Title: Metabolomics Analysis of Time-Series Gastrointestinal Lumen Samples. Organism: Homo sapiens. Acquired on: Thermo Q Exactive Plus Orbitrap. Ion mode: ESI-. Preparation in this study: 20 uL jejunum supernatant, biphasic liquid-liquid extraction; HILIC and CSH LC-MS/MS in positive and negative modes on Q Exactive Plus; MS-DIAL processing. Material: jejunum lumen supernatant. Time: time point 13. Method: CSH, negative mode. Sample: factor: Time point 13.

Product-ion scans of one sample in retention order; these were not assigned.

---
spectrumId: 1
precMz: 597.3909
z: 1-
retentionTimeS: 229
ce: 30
mz_array: [170.6931, 304.1820, 235.3196, 188.4720, 75.1308, 128.9168, 142.6999, 90.3267]
intensity_array: [100, 100, 97, 93, 92, 91, 89, 86]

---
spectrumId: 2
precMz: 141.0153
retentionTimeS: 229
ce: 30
mz_array: [70.2649, 104.8027]
intensity_array: [100, 88]

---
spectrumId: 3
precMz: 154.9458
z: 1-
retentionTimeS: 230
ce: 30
mz_array: [154.9458, 72.9911]
intensity_array: [100, 1]

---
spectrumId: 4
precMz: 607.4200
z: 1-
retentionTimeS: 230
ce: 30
mz_array: [581.2799, 586.9615, 373.1383, 191.2361, 105.0737]
intensity_array: [100, 96, 88, 85, 76]

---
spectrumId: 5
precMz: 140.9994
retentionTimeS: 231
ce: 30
mz_array: [134.9450]
intensity_array: [100]

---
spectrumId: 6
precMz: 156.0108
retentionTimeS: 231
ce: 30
mz_array: [156.0109, 92.0489, 79.9794]
intensity_array: [100, 45, 3]

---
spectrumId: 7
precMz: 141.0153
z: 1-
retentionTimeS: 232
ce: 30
mz_array: [127.3630, 92.3248]
intensity_array: [100, 83]

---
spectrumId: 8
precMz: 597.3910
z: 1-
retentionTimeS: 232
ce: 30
mz_array: [201.2412, 191.0661, 210.7916, 597.3956, 79.9999]
intensity_array: [100, 92, 83, 79, 74]

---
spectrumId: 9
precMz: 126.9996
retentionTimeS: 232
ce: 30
mz_array: [70.7707, 110.7428]
intensity_array: [100, 92]

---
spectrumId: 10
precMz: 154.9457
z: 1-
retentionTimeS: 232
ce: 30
mz_array: [154.9457, 77.2129, 149.8627]
intensity_array: [100, 1, 1]

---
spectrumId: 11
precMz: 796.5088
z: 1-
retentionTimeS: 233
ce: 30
mz_array: [255.2318, 714.5057, 152.9941, 458.2654, 78.9576]
intensity_array: [100, 66, 21, 6, 3]

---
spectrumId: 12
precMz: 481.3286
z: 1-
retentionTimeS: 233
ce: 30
mz_array: [391.2343, 128.0716, 272.9343, 163.3180, 136.3077, 79.5066, 111.2978, 71.4291]
intensity_array: [100, 51, 50, 49, 47, 42, 41, 39]

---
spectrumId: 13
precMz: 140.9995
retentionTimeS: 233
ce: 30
mz_array: [86.3743, 78.6792, 91.4038]
intensity_array: [100, 94, 82]

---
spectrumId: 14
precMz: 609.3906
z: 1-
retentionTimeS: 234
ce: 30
mz_array: [116.1237, 74.6774, 142.4069, 149.9892, 174.6565]
intensity_array: [100, 95, 83, 83, 82]

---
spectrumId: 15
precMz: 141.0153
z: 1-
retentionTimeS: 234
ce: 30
mz_array: [141.0189, 98.9551, 118.5560, 85.4034]
intensity_array: [100, 50, 49, 47]

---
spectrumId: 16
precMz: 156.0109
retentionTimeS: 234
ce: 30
mz_array: [156.0108, 92.0489, 79.9794]
intensity_array: [100, 42, 2]

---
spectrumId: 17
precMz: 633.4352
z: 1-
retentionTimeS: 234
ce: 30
mz_array: [89.0229, 559.4683, 541.4574, 551.8178, 367.1371, 113.9577]
intensity_array: [100, 99, 87, 61, 61, 59]

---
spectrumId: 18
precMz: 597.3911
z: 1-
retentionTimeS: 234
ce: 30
mz_array: [202.2606, 524.3211, 284.3274, 371.3635]
intensity_array: [100, 81, 71, 71]

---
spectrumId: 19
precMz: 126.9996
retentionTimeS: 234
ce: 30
mz_array: [122.1013, 102.4611, 85.6682]
intensity_array: [100, 95, 81]

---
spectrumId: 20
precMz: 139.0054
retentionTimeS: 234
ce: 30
mz_array: [96.9585, 139.0052, 104.7937]
intensity_array: [100, 35, 3]

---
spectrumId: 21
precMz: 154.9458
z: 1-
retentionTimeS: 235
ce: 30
mz_array: [154.9458, 72.9913, 150.8436, 117.0987]
intensity_array: [100, 1, 1, 1]

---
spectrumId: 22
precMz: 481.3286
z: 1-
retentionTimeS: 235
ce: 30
mz_array: [391.2337, 354.8369, 389.7228, 360.8560]
intensity_array: [100, 26, 22, 21]

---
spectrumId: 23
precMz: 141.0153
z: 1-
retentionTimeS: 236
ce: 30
mz_array: [78.5095]
intensity_array: [100]

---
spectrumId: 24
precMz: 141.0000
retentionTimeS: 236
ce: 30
mz_array: [98.9538, 74.2994, 129.6979]
intensity_array: [100, 85, 77]

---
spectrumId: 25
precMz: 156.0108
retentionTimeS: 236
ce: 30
mz_array: [156.0109, 92.0489, 79.9794, 78.9717]
intensity_array: [100, 44, 4, 2]

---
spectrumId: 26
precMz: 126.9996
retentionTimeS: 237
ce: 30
mz_array: [85.2260]
intensity_array: [100]

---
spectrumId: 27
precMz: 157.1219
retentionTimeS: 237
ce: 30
mz_array: [157.1217, 113.9245, 93.0520, 98.9373, 96.9750, 75.0070, 113.0957, 89.0231, 77.9234]
intensity_array: [100, 57, 12, 12, 4, 3, 3, 3, 2]

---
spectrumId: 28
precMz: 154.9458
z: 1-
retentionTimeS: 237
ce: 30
mz_array: [154.9458, 72.9915, 89.1088]
intensity_array: [100, 1, 1]

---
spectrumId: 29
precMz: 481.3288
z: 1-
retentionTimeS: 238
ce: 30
mz_array: [304.2134, 391.2343, 218.1244, 209.9986]
intensity_array: [100, 62, 27, 27]

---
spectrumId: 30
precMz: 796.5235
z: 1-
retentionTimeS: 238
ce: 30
mz_array: [796.5228, 96.9583, 201.2300, 570.2960, 481.9875, 304.2069, 163.1575, 279.8536]
intensity_array: [100, 11, 3, 3, 3, 2, 2, 2]
